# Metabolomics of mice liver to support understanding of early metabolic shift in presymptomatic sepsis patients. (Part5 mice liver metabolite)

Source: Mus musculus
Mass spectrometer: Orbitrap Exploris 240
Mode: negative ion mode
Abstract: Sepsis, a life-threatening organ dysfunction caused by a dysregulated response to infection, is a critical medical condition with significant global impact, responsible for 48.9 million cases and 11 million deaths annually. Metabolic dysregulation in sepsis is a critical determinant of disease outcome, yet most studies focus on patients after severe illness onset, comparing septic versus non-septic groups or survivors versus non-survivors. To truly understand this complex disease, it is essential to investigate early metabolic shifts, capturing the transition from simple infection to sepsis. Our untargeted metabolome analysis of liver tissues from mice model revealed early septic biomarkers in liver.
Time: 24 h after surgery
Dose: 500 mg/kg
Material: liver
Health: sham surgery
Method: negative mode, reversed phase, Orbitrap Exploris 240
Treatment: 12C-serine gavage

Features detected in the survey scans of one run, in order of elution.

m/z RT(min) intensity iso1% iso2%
238.858 4.75 1.2e5 - -
331.060 4.75 1.0e5 - -
248.887 4.75 9.3e4 - -
153.900 4.75 8.5e4 - -
240.855 4.75 7.0e4 - -
92.920 4.75 5.6e4 - -
163.929 4.75 5.2e4 - -
207.919 4.75 5.1e4 - -
212.882 4.75 3.8e4 - -
187.861 4.77 1.8e5 - -
183.848 4.77 1.7e5 - -
149.887 4.77 7.6e4 - -
204.897 4.77 3.9e4 - -
301.131 4.80 1.2e5 32 -
231.099 4.80 6.5e4 - -
461.909 4.81 1.3e5 - -
436.969 4.81 1.0e5 - -
536.894 4.81 4.6e4 - -
286.189 4.82 2.6e5 14 -
199.899 4.82 8.8e4 - -
484.789 4.82 4.2e4 - -
223.902 4.83 8.7e4 - -
179.936 4.83 6.9e4 - -
242.887 4.83 4.6e4 - -
158.908 4.83 3.8e4 - -
98.907 4.83 3.8e4 - -
309.109 4.86 1.0e5 - -
277.086 4.86 5.7e4 - -
170.833 4.87 1.0e5 - -
255.822 4.87 8.9e4 - -
384.098 4.87 8.1e4 - -
267.848 4.87 4.4e4 - -
221.842 4.88 1.6e5 - -
148.879 4.88 8.0e4 - -
179.021 4.88 7.9e4 - -
230.843 4.88 3.9e4 - -
197.902 4.89 2.7e5 - -
163.847 4.89 1.5e5 - -
219.863 4.89 1.2e5 - -
376.066 4.89 1.2e5 - -
293.885 4.89 9.2e4 - -
187.873 4.89 8.9e4 - -
133.907 4.89 7.3e4 - -
189.870 4.89 7.1e4 - -
213.873 4.89 6.9e4 - -
165.844 4.89 5.2e4 - -
141.913 4.90 3.7e4 - -
162.042 4.92 9.9e4 - -
451.121 4.92 7.4e4 - -
519.108 4.92 5.4e4 - -
468.111 4.92 4.5e4 - -
405.115 4.92 4.1e4 - -
568.139 4.93 2.5e5 - -
494.790 4.93 6.5e4 28 -
213.915 4.93 5.1e4 - -
274.141 4.93 4.1e4 - -
359.055 4.93 3.8e4 - -
351.932 4.94 7.3e4 - -
371.990 4.94 6.7e4 - -
91.912 4.94 5.9e4 - -
283.856 4.94 5.4e4 - -
251.104 4.95 2.2e5 - -
338.859 4.95 7.6e4 - -
375.969 4.95 6.5e4 - -
396.026 4.95 5.2e4 - -
297.827 4.95 4.3e4 - -
404.846 4.95 3.9e4 - -
219.845 4.96 2.5e5 - -
238.875 4.96 1.2e5 - -
257.819 4.96 8.5e4 - -
207.976 4.96 4.7e4 - -
211.918 4.98 1.7e5 - -
161.850 4.98 1.6e5 - -
307.856 4.98 1.5e5 - -
209.834 4.98 1.4e5 - -
123.902 4.98 1.3e5 - -
511.793 4.98 1.1e5 - -
129.867 4.98 1.0e5 - -
167.928 4.98 1.0e5 - -
197.808 4.98 9.7e4 - -
248.904 4.98 8.5e4 - -
465.787 4.98 8.0e4 - -
153.913 4.98 7.8e4 - -
303.913 4.98 7.7e4 - -
195.811 4.98 7.6e4 - -
228.846 4.98 7.2e4 - -
265.851 4.98 6.8e4 - -
252.916 4.98 6.7e4 - -
123.878 4.98 6.4e4 - -
227.905 4.98 6.4e4 - -
656.715 4.98 6.0e4 - -
201.889 4.98 5.6e4 - -
275.918 4.98 5.3e4 - -
352.853 4.98 4.8e4 - -
265.890 4.98 4.5e4 - -
143.884 4.98 4.5e4 - -
199.805 4.98 4.2e4 - -
285.853 4.98 4.1e4 - -
122.894 4.98 4.1e4 - -
416.847 4.98 3.8e4 - -
157.899 4.98 3.8e4 - -
279.906 4.98 3.7e4 - -
229.902 4.98 3.7e4 - -
237.934 4.99 6.0e4 - -
180.900 5.00 2.6e5 - -
383.114 5.00 1.3e5 - -
476.093 5.00 9.8e4 - -
182.897 5.00 9.1e4 - -
289.104 5.00 7.3e4 - -
653.156 5.00 5.8e4 - -
203.906 5.00 4.4e4 - -
346.047 5.01 1.9e5 - -
336.018 5.01 1.7e5 - -
325.989 5.01 1.5e5 - -
327.986 5.01 7.0e4 - -
374.011 5.01 5.6e4 - -
137.036 5.01 3.8e4 - -
529.051 5.02 1.2e5 - -
286.188 5.02 1.1e5 - -
543.119 5.03 2.6e5 - -
492.122 5.03 2.2e5 - -
465.103 5.03 1.5e5 - -
245.096 5.03 8.6e4 - -
697.207 5.04 1.5e5 - -
396.141 5.04 1.4e5 - -
427.915 5.04 7.5e4 - -
363.134 5.04 6.1e4 - -
480.991 5.04 3.9e4 - -
557.137 5.05 2.0e5 - -
162.982 5.05 1.9e5 - -
649.147 5.05 1.8e5 - -
335.061 5.05 1.8e5 - -
135.032 5.05 1.6e5 - -
635.079 5.05 1.6e5 - -
588.066 5.05 1.6e5 - -
326.057 5.05 1.5e5 - -
431.063 5.05 1.4e5 - -
366.998 5.05 1.2e5 - -
188.941 5.05 9.9e4 20 -
383.042 5.05 9.7e4 - -
625.049 5.05 9.6e4 - -
229.937 5.05 9.0e4 - -
205.035 5.05 8.9e4 - -
408.002 5.05 7.4e4 23 25
157.931 5.05 6.3e4 - -
143.952 5.05 6.1e4 - -
397.031 5.05 5.6e4 - -
185.947 5.05 4.6e4 - -
395.932 5.05 4.6e4 - -
624.043 5.05 4.5e4 - -
511.920 5.05 4.5e4 - -
203.087 5.05 3.9e4 - -
389.943 5.05 3.8e4 - -
512.929 5.07 7.4e4 - -
466.923 5.07 6.0e4 - -
414.945 5.07 4.8e4 - -
228.960 5.07 4.2e4 - -
110.976 5.07 4.0e4 - -
434.986 5.07 3.8e4 - -
401.967 5.08 2.2e5 31 26
459.997 5.08 8.1e4 - -
429.912 5.08 6.2e4 - -
484.937 5.08 5.4e4 - -
272.162 5.09 1.6e5 - -
679.080 5.10 2.3e5 - -
647.143 5.10 1.1e5 - -
339.838 5.10 8.6e4 - -
724.078 5.10 5.2e4 46 -
825.011 5.10 4.2e4 - -
267.098 5.11 1.3e5 - -
330.167 5.12 9.9e4 - -
329.183 5.12 7.0e4 - -
432.124 5.12 6.8e4 - -
237.934 5.12 6.1e4 - -
141.868 5.12 4.6e4 - -
336.018 5.13 2.3e5 - -
346.046 5.13 2.2e5 - -
325.989 5.13 2.1e5 - -
327.986 5.13 1.2e5 - -
506.274 5.13 8.2e4 - -
338.015 5.13 7.6e4 - -
428.215 5.13 6.0e4 - -
227.905 5.13 4.4e4 - -
346.056 5.14 6.2e4 - -
239.903 5.16 1.7e5 - -
278.115 5.16 1.3e5 - -
536.113 5.16 1.1e5 25 -
294.110 5.16 9.0e4 - -
252.916 5.16 4.7e4 - -
163.847 5.17 1.2e5 - -
316.151 5.17 1.0e5 - -
248.903 5.17 8.4e4 - -
187.873 5.17 8.3e4 - -
223.902 5.17 8.0e4 - -
236.930 5.17 6.4e4 - -
189.870 5.17 4.6e4 - -
143.884 5.17 3.8e4 - -
338.859 5.18 9.1e4 - -
251.104 5.19 2.5e5 13 -
138.056 5.19 1.6e5 - -
